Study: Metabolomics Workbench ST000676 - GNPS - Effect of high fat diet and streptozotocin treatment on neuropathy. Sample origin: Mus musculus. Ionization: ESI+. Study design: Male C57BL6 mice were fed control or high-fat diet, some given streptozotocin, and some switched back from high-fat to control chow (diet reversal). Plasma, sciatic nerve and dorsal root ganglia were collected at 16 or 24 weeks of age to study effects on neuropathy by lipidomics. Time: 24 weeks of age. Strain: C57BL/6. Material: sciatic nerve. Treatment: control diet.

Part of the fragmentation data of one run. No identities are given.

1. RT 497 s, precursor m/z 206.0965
149.020:38 150.028:100 169.962:4 171.070:20 171.098:32 189.123:5

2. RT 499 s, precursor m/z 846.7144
184.073:11 631.617:6 649.634:8 661.612:100 759.610:6 788.616:77 811.686:32 829.695:28

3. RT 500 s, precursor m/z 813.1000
252.268:4 264.267:31 282.278:6 602.621:4 614.623:27 616.636:5 632.632:75 633.638:5 650.643:12 794.685:100 795.688:11

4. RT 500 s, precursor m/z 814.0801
184.073:18 264.268:20 265.271:15 615.627:21 632.634:12 633.636:61 651.647:10 795.689:100 796.690:4

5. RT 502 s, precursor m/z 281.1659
121.029:5 122.030:5 149.022:59 150.026:82 151.028:100 206.090:8 207.093:18 281.166:32

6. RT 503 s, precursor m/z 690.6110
297.255:4 313.283:3 315.268:13 341.304:36 389.307:27 417.332:4 575.501:2 655.559:18 655.592:4 673.576:46 690.609:100

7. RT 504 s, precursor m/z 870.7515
59.063:4 184.073:3 264.268:4 614.623:4 632.635:17 650.643:3 794.687:39 812.699:12 867.973:2 870.746:100

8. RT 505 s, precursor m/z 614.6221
264.267:61 313.274:17 327.288:3 341.305:18 579.532:42 614.622:100

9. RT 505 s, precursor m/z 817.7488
184.072:100 185.075:47 186.077:19 799.695:18 815.090:9

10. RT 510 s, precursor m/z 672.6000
227.178:5 268.307:7 293.223:10 311.238:22 329.252:7 361.273:4 385.277:19 387.292:62 389.306:38 608.644:8 637.550:22 637.583:6 654.596:4 655.479:5 655.566:100

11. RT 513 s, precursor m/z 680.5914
383.317:26 407.315:45 495.265:12 551.336:17 575.504:37 607.391:27 662.665:11 663.454:100

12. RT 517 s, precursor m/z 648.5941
250.255:5 262.254:26 264.267:12 269.227:8 287.237:9 612.594:4 613.556:6 630.618:100 631.572:25

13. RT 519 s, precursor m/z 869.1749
146.980:6 184.072:71 661.608:5 663.610:11 683.592:14 684.604:10 685.602:26 709.614:9 807.586:10 808.590:8 809.595:40 810.592:4 833.578:5 833.608:9 844.683:84 845.685:77 866.663:100 867.664:86 869.181:74

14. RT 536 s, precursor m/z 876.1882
184.073:22 575.492:9 576.506:14 577.514:9 578.526:9 602.521:10 689.647:16 690.652:100 691.645:21 697.597:5 817.647:18 818.653:4 821.620:6 830.659:5 858.695:42 859.701:34 870.697:49 871.701:46 876.176:43

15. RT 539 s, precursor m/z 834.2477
184.073:7 281.048:5 355.071:8 356.074:7 357.067:5 690.651:12 691.643:13 692.650:72 693.655:17 834.237:100

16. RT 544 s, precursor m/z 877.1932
124.999:6 184.073:100 185.076:43 186.076:37 187.079:6 577.519:14 691.664:7 858.693:28 859.700:24 872.711:56 873.716:36 873.922:6 877.198:37

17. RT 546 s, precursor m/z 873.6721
125.000:8 184.073:100 184.962:5 185.075:35 609.467:8 870.928:36

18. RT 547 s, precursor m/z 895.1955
146.981:9 689.643:27 690.652:4 711.628:77 712.631:16 835.622:100 836.621:33 895.196:34

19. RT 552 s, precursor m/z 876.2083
184.073:100 185.076:34 186.077:21 690.647:14 691.653:6 872.713:13 872.925:5 873.714:11 876.212:8

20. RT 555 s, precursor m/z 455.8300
321.211:100 407.318:17 455.833:49

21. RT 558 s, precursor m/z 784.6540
146.979:2 184.073:7 264.267:5 321.213:4 337.241:2 390.294:1 395.347:2 395.359:2 407.335:2 464.306:1 504.343:9 586.603:6 590.461:16 599.472:1 600.465:2 600.506:3 601.479:2 601.522:5 604.604:15 604.633:2 622.617:6 640.625:1 643.596:1 696.596:8 725.502:12 766.651:30 767.549:2 784.643:100

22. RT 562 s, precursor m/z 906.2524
221.082:2 281.047:2 295.108:1 341.011:2 341.020:1 355.072:11 400.982:1 429.088:13 503.124:1 504.340:3 605.568:1 606.548:1 606.568:2 651.158:2 712.626:1 723.639:1 788.583:2 835.640:1 847.687:4 847.723:4 848.701:1 872.686:2 872.718:2 894.661:1 894.698:7 895.694:1 895.719:1 906.263:100

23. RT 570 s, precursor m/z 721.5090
59.064:4 184.072:7 606.554:41 704.543:3 721.505:100

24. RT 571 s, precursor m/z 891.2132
184.072:34 185.075:4 577.528:5 591.500:17 603.535:5 617.496:5 617.542:4 711.626:10 712.627:6 835.624:16 849.641:7 850.634:10 872.711:98 873.718:100 886.726:99 887.730:85 891.201:90

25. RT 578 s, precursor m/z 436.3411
88.113:2 149.023:47 167.029:13 217.053:5 261.151:5 279.150:9 279.177:4 377.123:32 391.262:10 391.289:55 419.301:5 436.346:100

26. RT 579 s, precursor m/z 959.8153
184.073:6 872.711:100 901.743:51 959.802:43

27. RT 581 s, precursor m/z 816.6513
184.073:41 517.425:13 519.441:89 521.456:21 545.456:100 547.472:15 571.471:20 573.488:77 575.506:5 599.504:25 601.516:9 781.661:4 799.684:31 814.100:4

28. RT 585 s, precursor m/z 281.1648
149.023:58 150.026:81 151.027:100 205.088:5 206.087:7 207.091:20 281.165:25

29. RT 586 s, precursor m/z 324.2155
113.058:2 149.021:53 201.050:2 205.087:19 241.142:3 271.139:3 279.158:39 279.172:12 324.218:100

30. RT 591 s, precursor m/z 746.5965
184.072:12 603.548:1 604.536:1 605.549:19 746.596:100

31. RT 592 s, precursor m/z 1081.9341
602.589:4 620.599:5 1005.900:4 1046.900:71 1063.927:9 1064.912:57 1081.939:100

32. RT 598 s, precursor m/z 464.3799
74.097:48 88.111:2 102.130:3 185.109:3 223.068:11 341.017:6 376.350:14 447.111:20 447.136:14 464.374:100

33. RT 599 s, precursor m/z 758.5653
147.071:1 184.072:14 281.054:1 339.291:2 367.326:1 369.331:1 369.352:1 392.288:1 420.332:1 429.091:1 578.593:1 596.580:1 617.584:4 699.489:1 758.572:100

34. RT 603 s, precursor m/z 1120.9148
618.620:12 675.646:4 676.642:6 694.669:7 1044.916:100 1062.914:5 1062.948:9 1102.949:76 1117.318:4

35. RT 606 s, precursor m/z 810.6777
184.072:8 264.267:12 605.549:4 612.605:4 625.521:3 627.534:8 630.617:28 648.630:7 751.520:10 751.577:2 792.663:51 810.685:100

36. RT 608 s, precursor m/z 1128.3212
207.028:1 221.085:2 264.267:1 281.048:3 295.102:1 341.032:1 355.068:9 369.122:1 429.088:8 503.106:3 503.125:1 615.614:1 632.624:1 633.643:2 1095.249:2 1098.932:11 1109.951:14 1109.985:6 1110.965:3 1111.271:1 1111.318:1 1128.318:100

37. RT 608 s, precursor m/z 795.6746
495.443:9 496.443:14 521.455:49 522.460:100 523.470:31 524.475:56 549.487:33 550.491:72 551.509:6 552.501:17 577.517:6 578.522:14

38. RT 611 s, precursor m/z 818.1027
184.073:100 185.073:13 730.543:6 730.582:6 760.585:9

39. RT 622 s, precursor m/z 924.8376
287.237:5 313.261:5 315.269:5 339.290:10 575.505:44 577.519:21 597.488:5 599.506:10 601.520:64 603.536:64 625.520:100 627.536:59 629.553:10 651.535:39 653.552:20 889.768:11 907.778:100 921.850:5

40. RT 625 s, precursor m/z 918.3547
612.886:27 613.891:99 614.899:28 918.352:100

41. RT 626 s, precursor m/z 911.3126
605.841:2 606.847:18 607.853:23 608.861:22 609.868:17 610.870:13 611.878:9 612.886:5 613.890:2 911.311:100

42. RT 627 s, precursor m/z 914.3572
608.861:13 609.867:93 610.873:100 611.879:84 612.886:56 613.892:26

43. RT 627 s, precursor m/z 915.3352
609.868:14 610.873:67 611.880:70 612.886:55 613.892:30 614.896:5 912.416:3 915.334:100

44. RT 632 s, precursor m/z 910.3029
593.271:1 601.535:1 604.509:2 604.828:2 605.833:9 605.862:3 606.848:14 607.852:10 607.924:1 608.857:7 609.868:10 610.869:8 611.877:4 611.908:2 612.873:2 612.911:1 626.528:2 627.517:4 627.578:1 629.545:1 851.642:2 891.781:1 894.724:1 905.733:2 905.769:7 906.805:1 907.374:1 910.296:100

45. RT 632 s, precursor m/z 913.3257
607.861:2 608.855:16 609.867:19 610.868:19 611.878:10 612.884:7 613.890:2 913.323:100

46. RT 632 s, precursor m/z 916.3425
610.878:3 611.879:36 612.887:34 613.890:13 916.341:100

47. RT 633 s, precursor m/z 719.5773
184.076:9 351.235:3 437.208:2 441.291:2 463.233:2 578.518:20 604.539:38 621.490:2 702.481:2 702.541:2 702.723:2 719.572:100

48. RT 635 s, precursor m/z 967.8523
59.062:3 882.760:74 907.773:14 909.779:7 931.755:4 967.840:100

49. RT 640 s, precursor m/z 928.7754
601.520:79 603.536:39 629.551:100 631.567:71 893.793:5 911.811:38 925.867:5

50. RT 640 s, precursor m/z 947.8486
59.063:6 88.112:79 89.116:9 327.219:14 327.239:11 577.507:7 603.531:16 610.876:23 611.884:36 612.886:32 613.870:6 613.905:12 642.923:29 642.956:8 643.531:37 643.941:100 644.931:46 644.959:21 645.948:25 665.459:9 846.666:6 881.764:12 881.793:6 887.803:7

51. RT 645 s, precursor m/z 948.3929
59.062:1 88.111:1 611.839:2 611.878:9 612.886:13 613.902:3 641.850:1 643.354:1 643.936:14 643.983:1 644.936:13 644.984:2 645.948:6 646.952:1 683.597:2 839.806:1 866.667:11 867.689:1 888.547:1 912.529:2 912.581:1 931.707:1 933.768:1 933.806:5 940.607:1 948.395:100
